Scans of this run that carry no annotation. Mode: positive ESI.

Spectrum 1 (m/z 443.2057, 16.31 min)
mz,Relative intensity
69.071,13
73.029,2
87.081,2
89.060,2
105.034,16
123.044,5
133.086,1
149.023,73
150.027,6
167.034,2
191.106,100
192.110,13
235.096,12
236.100,2
317.247,2
425.195,1

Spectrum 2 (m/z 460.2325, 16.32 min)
mz,Relative intensity
69.071,7
87.081,2
105.034,8
123.044,3
149.023,63
150.026,5
167.034,1
191.106,100
192.110,13
235.096,14
236.100,2
425.195,4
426.199,1

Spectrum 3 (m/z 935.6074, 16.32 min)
mz,Relative intensity
104.107,10
184.073,15
296.295,1
313.274,3
327.289,100
328.292,16
482.324,3
496.340,3

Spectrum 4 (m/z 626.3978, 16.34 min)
mz,Relative intensity
60.081,3
92.100,2
104.107,3
127.032,2
184.073,2
184.090,6
185.098,8
202.064,7
523.335,6
524.338,2
539.333,3
540.332,1
567.325,2
582.408,100
583.411,38
626.397,12

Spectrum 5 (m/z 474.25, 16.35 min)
mz,Relative intensity
69.071,4
73.029,1
89.060,2
104.107,2
105.033,6
145.997,2
149.023,74
150.027,6
191.106,100
192.110,14
235.096,15
236.099,2
351.286,2
363.171,1
413.242,9
414.247,3
415.147,2
425.195,6
426.198,1
431.253,52
432.257,14

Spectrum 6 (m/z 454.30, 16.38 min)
mz,Relative intensity
76.076,26
92.099,43
155.011,12
156.042,100
183.866,10
299.258,15
313.272,97
329.759,11
417.105,12

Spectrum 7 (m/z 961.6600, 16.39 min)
mz,Relative intensity
146.981,10
184.073,99
185.077,5
313.274,6
325.274,6
327.290,2
459.248,81
460.251,22
471.250,5
472.252,2
476.318,1
490.328,20
491.328,3
494.325,1
496.342,6
508.339,100
509.343,29
518.321,82
519.324,31
520.332,6
530.325,7
756.692,2

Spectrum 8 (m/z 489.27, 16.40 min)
mz,Relative intensity
72.082,4
73.029,9
86.097,3
89.060,3
120.966,36
133.086,4
145.997,3
149.023,17
150.027,1
164.008,52
166.062,8
168.078,1
191.106,25
192.110,3
235.096,6
327.289,61
349.271,4
401.206,3
429.238,7
431.255,14
433.230,6
447.247,100

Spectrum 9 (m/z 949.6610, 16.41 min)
mz,Relative intensity
72.081,1
86.097,2
104.107,44
105.110,2
146.982,1
184.073,100
185.076,2
325.274,1
326.276,2
409.778,2
459.248,1
471.249,2
476.308,1
478.327,7
496.339,42
497.343,9
498.294,1
518.321,2
530.325,2
699.380,1

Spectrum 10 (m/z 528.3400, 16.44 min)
mz,Relative intensity
86.097,1
104.107,7
133.086,1
168.078,100
169.082,5
184.073,3
242.115,2
469.238,1
471.248,4
510.334,11
511.337,4
528.346,16

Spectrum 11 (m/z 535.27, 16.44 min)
mz,Relative intensity
86.097,4
104.107,22
125.000,1
126.055,1
162.955,1
184.073,100
475.219,3
493.328,3
494.330,2
507.274,2
518.360,4
535.270,94

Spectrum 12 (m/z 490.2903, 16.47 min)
mz,Relative intensity
72.081,12
73.029,3
86.097,5
104.108,4
120.966,61
145.998,5
164.008,56
166.063,17
168.078,4
195.003,5
313.274,2
327.289,80
328.292,20
349.271,5
429.236,14
430.243,3
431.253,34
432.257,5
433.230,8
447.247,100
448.250,27
490.293,8

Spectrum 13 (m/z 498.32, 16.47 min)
mz,Relative intensity
86.097,4
104.107,38
105.111,10
125.000,1
181.995,1
184.073,100
185.077,30
186.077,6
258.110,1
314.277,1
357.299,2
479.332,9
480.333,2

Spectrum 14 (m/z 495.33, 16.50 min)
mz,Relative intensity
72.081,3
86.097,3
104.107,36
184.073,100
313.274,1
325.273,2
478.328,9

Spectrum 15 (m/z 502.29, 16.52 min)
mz,Relative intensity
72.082,3
104.107,20
109.944,2
120.966,5
135.016,2
145.997,3
176.992,2
184.074,8
240.893,2
298.000,2
313.271,5
325.274,10
339.290,5
427.221,18
428.228,4
441.236,18
442.240,3
443.254,18
445.232,100
446.235,22
459.248,99
460.249,24

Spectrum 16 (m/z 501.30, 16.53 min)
mz,Relative intensity
72.081,1
104.107,11
118.990,1
120.966,4
139.837,1
164.007,1
184.073,6
186.078,1
271.133,1
313.273,5
325.273,6
333.921,1
339.288,4
361.273,1
427.224,10
441.238,10
443.254,9
445.232,51
459.248,45
501.303,100

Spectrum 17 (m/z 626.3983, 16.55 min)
mz,Relative intensity
59.035,1
60.082,2
64.934,1
92.107,7
104.107,10
127.033,2
143.000,1
184.073,5
184.090,5
185.099,9
201.211,1
202.064,14
223.897,1
378.688,1
483.245,2
523.333,6
539.332,2
582.407,100
583.412,38
626.402,11

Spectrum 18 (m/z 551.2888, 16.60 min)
mz,Relative intensity
57.071,3
67.055,2
71.086,4
83.086,3
85.102,3
95.086,3
97.102,3
104.107,3
109.101,3
138.022,9
168.078,93
176.992,30
184.074,20
191.107,11
448.068,2
463.222,38
464.224,14
464.282,2
491.256,13
492.258,3
533.279,100
534.276,33

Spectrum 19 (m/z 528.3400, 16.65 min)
mz,Relative intensity
104.107,7
146.982,2
168.078,100
169.082,6
184.073,4
242.115,2
469.230,2
471.248,5
510.333,11
511.338,4
528.344,15

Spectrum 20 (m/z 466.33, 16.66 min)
mz,Relative intensity
85.029,6
104.107,4
155.010,6
168.078,100
169.082,4
184.073,5
294.315,80
295.318,16
311.258,14
312.326,53
313.275,6
313.328,11
325.273,65
326.277,15
327.290,25
379.210,16
385.290,31
386.294,4
392.290,5
448.319,41
449.321,15
466.333,52

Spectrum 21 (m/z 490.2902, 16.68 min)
mz,Relative intensity
72.082,6
73.029,2
104.107,2
120.966,19
145.997,3
164.008,13
166.063,7
176.991,1
195.002,4
313.274,3
327.289,24
328.292,5
415.222,5
429.237,16
430.239,4
431.254,17
432.256,4
433.232,20
434.235,5
447.247,100
448.250,24
490.289,5

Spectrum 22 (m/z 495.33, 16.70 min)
mz,Relative intensity
72.081,2
86.097,2
104.107,32
184.073,100
325.273,1
478.328,8

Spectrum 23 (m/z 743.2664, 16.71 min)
mz,Relative intensity
104.107,4
195.003,83
246.871,2
321.170,3
321.395,3
326.917,3
406.389,3
431.003,3
470.443,3
509.175,5
549.490,6
561.263,3
595.250,84
596.254,31
602.843,3
603.534,5
698.142,3
743.267,100

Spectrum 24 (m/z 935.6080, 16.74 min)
mz,Relative intensity
92.100,3
104.107,7
142.027,1
146.981,1
155.010,2
184.073,4
198.053,1
216.063,3
296.294,6
313.273,4
327.289,100
328.291,18
407.254,8
450.298,13
451.300,1
468.307,10
469.313,1
496.327,1
762.799,1

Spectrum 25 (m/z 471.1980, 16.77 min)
mz,Relative intensity
62.061,4
155.010,1
157.014,1
296.295,1
323.183,1
327.289,6
328.292,7
329.295,23
330.297,3
471.198,100

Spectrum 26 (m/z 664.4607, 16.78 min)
mz,Relative intensity
57.071,31
73.029,38
87.045,23
89.060,100
107.071,4
121.065,14
131.070,11
133.086,92
134.089,6
147.081,10
165.091,17
177.112,30
191.106,6
209.117,10
233.189,19
277.216,50
278.219,10
321.242,7
551.328,31
552.333,14
607.393,27
608.392,14

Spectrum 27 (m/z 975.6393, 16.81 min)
mz,Relative intensity
86.097,2
104.107,53
146.983,2
152.031,1
184.073,100
185.078,2
411.298,1
471.252,6
490.332,10
491.333,2
508.339,38
509.342,9
530.324,2
625.728,2
660.924,2
670.377,1

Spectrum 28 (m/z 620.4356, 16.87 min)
mz,Relative intensity
57.071,31
73.029,37
87.045,15
89.060,98
104.107,6
121.065,16
131.070,7
133.086,100
134.089,3
147.080,6
149.096,4
165.091,23
167.107,5
175.096,3
177.112,31
191.106,7
209.117,8
233.190,23
259.205,5
277.216,51
278.220,10
321.242,8

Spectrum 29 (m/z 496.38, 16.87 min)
mz,Relative intensity
86.097,3
104.107,36
105.111,1
125.000,1
184.073,100
185.077,5
313.272,1
393.225,2
478.328,7
479.330,1

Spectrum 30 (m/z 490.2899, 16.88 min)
mz,Relative intensity
72.081,1
120.966,7
145.997,3
164.007,3
166.062,4
176.992,2
195.002,2
327.288,12
328.293,3
367.282,2
429.237,18
430.240,4
431.253,4
433.229,2
447.247,100
448.251,26
490.288,6

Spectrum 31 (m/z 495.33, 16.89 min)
mz,Relative intensity
72.081,1
86.097,3
104.107,36
125.000,1
184.073,100
313.273,1
325.273,1
339.288,3
478.329,8

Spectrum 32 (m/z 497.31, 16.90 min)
mz,Relative intensity
86.097,3
104.107,35
105.111,2
125.000,1
184.073,100
185.077,7
186.078,1
313.273,1
393.224,2
478.328,6
479.334,2

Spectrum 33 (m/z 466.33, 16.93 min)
mz,Relative intensity
89.060,5
133.086,6
136.150,4
155.010,7
168.079,92
184.073,7
215.129,5
291.055,5
294.315,38
295.319,18
301.199,31
311.258,8
312.326,27
313.271,5
325.273,67
326.277,16
327.289,100
385.293,26
407.699,4
448.318,39
449.320,9
466.329,45

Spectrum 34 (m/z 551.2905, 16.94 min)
mz,Relative intensity
57.071,2
71.086,2
72.895,2
81.071,2
83.086,4
95.086,4
104.107,4
130.086,2
138.022,2
151.148,2
168.078,32
176.993,7
184.073,19
463.218,12
465.229,2
491.254,3
533.279,100
534.281,33
551.286,28

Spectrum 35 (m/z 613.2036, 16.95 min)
mz,Relative intensity
69.070,2
89.060,1
104.107,2
105.034,5
133.085,3
191.106,21
192.109,1
231.099,3
265.180,4
275.089,1
313.273,5
379.114,3
465.188,100
466.191,27
613.203,84

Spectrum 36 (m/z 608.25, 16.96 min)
mz,Relative intensity
92.107,2
105.034,6
123.044,3
149.023,23
150.027,2
167.034,1
191.106,100
192.110,10
235.096,72
236.100,8
425.195,18
426.198,5
467.372,17
468.377,4

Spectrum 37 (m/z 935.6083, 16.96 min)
mz,Relative intensity
92.107,15
104.107,25
110.130,7
111.898,6
184.074,7
240.205,6
289.007,6
327.289,100
328.292,11
450.299,11
607.067,6
691.450,7

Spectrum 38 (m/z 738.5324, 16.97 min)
mz,Relative intensity
71.086,3
81.070,4
83.086,3
95.086,9
97.101,4
109.102,3
120.966,25
123.117,3
135.117,3
164.008,50
219.211,3
235.096,3
237.222,8
239.237,5
311.255,3
549.487,100
550.490,39
575.498,14
576.503,7
597.483,22
598.492,10
695.452,3

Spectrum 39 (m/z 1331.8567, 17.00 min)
mz,Relative intensity
92.100,13
104.107,9
139.011,3
196.993,4
296.334,4
329.711,5
466.411,4
635.609,4
719.824,5
1331.857,100

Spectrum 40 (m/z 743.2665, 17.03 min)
mz,Relative intensity
79.944,3
81.070,3
123.117,3
125.105,3
135.901,3
195.003,98
257.079,5
549.491,4
603.533,12
743.266,100

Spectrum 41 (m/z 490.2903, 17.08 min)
mz,Relative intensity
72.081,2
73.029,2
83.050,2
89.060,3
104.107,3
120.966,6
133.086,2
145.998,3
164.008,5
166.062,4
176.992,2
195.003,3
327.289,11
328.293,3
429.237,21
430.238,4
431.254,6
432.256,2
433.227,2
447.247,100
448.251,23
490.285,7

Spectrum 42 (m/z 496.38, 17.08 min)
mz,Relative intensity
86.097,3
104.107,31
105.111,1
125.000,1
184.073,100
185.077,5
297.166,1
478.328,5
479.331,2

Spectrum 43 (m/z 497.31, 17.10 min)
mz,Relative intensity
86.097,4
104.107,32
105.111,2
125.000,1
184.073,100
185.077,6
186.078,1
297.167,1
478.327,5
479.334,2

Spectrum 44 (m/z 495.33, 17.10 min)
mz,Relative intensity
86.097,3
104.107,28
125.000,1
184.073,100
313.273,1
339.288,1
478.328,8

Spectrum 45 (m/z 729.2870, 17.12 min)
mz,Relative intensity
53.906,1
92.106,3
100.905,1
105.034,3
149.023,2
191.106,14
495.194,2
657.222,1
684.923,1
729.286,100

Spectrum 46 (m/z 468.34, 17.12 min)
mz,Relative intensity
81.070,1
83.086,1
95.086,1
104.107,11
109.101,1
142.026,1
155.010,5
184.073,2
198.053,2
216.063,2
296.294,6
297.297,1
313.272,2
327.289,100
328.292,25
407.255,5
408.257,1
450.299,1
468.346,6

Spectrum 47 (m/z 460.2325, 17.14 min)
mz,Relative intensity
69.071,10
105.034,14
106.037,1
123.044,3
149.023,4
167.034,4
191.106,100
192.110,13
217.086,2
235.096,16
236.099,2
253.106,7
321.169,58
322.172,12
357.133,9
358.135,2
425.195,5
426.198,1

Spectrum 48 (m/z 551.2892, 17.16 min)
mz,Relative intensity
57.071,2
67.069,1
81.070,3
85.029,4
95.086,3
104.107,4
106.050,9
109.102,2
130.086,3
168.078,18
184.073,10
463.222,3
465.187,49
466.191,21
467.191,3
533.279,100
534.283,36
542.852,2
551.286,34

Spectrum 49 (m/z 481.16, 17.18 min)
mz,Relative intensity
83.086,1
95.086,2
97.102,1
104.107,11
109.102,1
156.042,3
184.073,19
271.263,1
313.273,2
325.273,3
327.289,100
339.289,2
464.313,2

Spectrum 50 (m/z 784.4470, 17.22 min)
mz,Relative intensity
69.071,6
77.952,4
104.107,5
129.054,8
147.065,7
149.023,100
150.026,6
188.829,4
197.116,5
206.999,4
215.128,53
235.096,38
301.201,27
321.167,5
429.248,53
447.429,4
449.214,4
515.320,32
516.325,6
589.388,4
663.339,5
695.718,4

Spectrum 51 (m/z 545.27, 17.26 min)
mz,Relative intensity
86.097,4
88.040,4
98.985,1
104.107,31
106.050,3
125.000,1
173.020,1
184.073,100
185.076,1
201.164,1
258.109,1
359.257,4
360.261,2
487.280,2
528.344,6

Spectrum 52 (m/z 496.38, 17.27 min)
mz,Relative intensity
86.097,3
104.107,28
105.110,2
124.999,1
184.073,100
185.077,5
478.329,5
479.333,2

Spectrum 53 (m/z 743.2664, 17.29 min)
mz,Relative intensity
84.101,4
94.897,3
101.029,3
139.880,3
195.003,100
282.910,4
549.488,5
550.498,6
595.247,29
596.256,5
603.534,8
743.269,35

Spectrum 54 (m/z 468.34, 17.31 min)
mz,Relative intensity
72.081,3
83.086,1
85.029,2
86.097,2
89.060,2
97.102,2
104.107,39
105.110,2
109.101,1
133.086,2
155.010,5
184.073,4
198.052,1
216.063,2
283.175,2
296.294,5
313.272,3
327.289,100
328.292,25
407.257,3
450.298,2
468.344,18

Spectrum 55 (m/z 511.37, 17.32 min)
mz,Relative intensity
71.086,2
81.070,3
83.086,4
85.102,2
95.086,6
97.101,3
104.107,4
109.101,4
123.117,3
137.132,2
184.073,17
185.077,3
239.237,31
240.240,8
257.247,5
313.273,100
314.276,29
315.279,4
331.284,5
371.315,2
493.328,12
494.332,4

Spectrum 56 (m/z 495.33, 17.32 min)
mz,Relative intensity
86.097,2
104.107,27
184.073,100
313.272,1
339.288,2
478.329,7

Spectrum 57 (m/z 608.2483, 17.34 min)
mz,Relative intensity
69.071,12
92.107,1
105.034,7
123.044,1
149.023,10
173.116,1
191.106,88
192.110,10
235.096,100
236.100,12
283.019,1
467.371,8
468.375,1

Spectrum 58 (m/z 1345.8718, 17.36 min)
mz,Relative intensity
104.107,49
142.994,25
167.135,28
264.255,27
495.326,31
691.435,100
834.344,28
839.058,36
1067.224,33
1272.431,37

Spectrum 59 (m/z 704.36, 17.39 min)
mz,Relative intensity
191.106,80
221.117,37
223.063,42
227.127,56
235.096,37
285.009,26
299.060,41
300.060,23
351.179,23
355.069,100
356.069,94
357.067,72
359.027,60
360.029,50
361.025,42
430.090,29
431.086,29
449.216,35
461.217,23
479.227,27
563.503,29
669.326,50

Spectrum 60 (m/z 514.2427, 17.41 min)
mz,Relative intensity
69.071,3
85.029,4
87.081,2
89.060,3
105.091,7
133.086,2
149.023,12
171.977,2
217.085,3
235.096,18
255.243,2
257.740,2
286.208,2
321.169,100
322.173,18
372.316,2
469.185,3

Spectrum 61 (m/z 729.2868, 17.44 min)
mz,Relative intensity
69.071,1
105.034,2
143.025,1
144.021,1
172.920,1
191.106,16
192.110,1
231.097,1
322.680,1
329.919,1
351.181,1
379.114,4
643.219,1
729.287,100

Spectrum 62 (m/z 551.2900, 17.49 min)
mz,Relative intensity
76.887,1
85.029,4
92.106,3
95.086,3
137.133,2
168.078,7
184.073,7
311.293,2
367.787,2
373.912,2
463.222,2
533.279,100
534.281,39
551.288,59

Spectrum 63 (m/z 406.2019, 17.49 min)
mz,Relative intensity
94.066,2
119.060,2
124.006,3
195.092,4
212.118,100
213.121,14
313.144,8
314.146,2
406.202,23

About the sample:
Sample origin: Theonella swinhoei
MS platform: Q Exactive
Preparation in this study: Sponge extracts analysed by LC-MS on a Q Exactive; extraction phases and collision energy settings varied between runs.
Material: sponge tissue
Project: Theonella swinhoei (white chemotype)
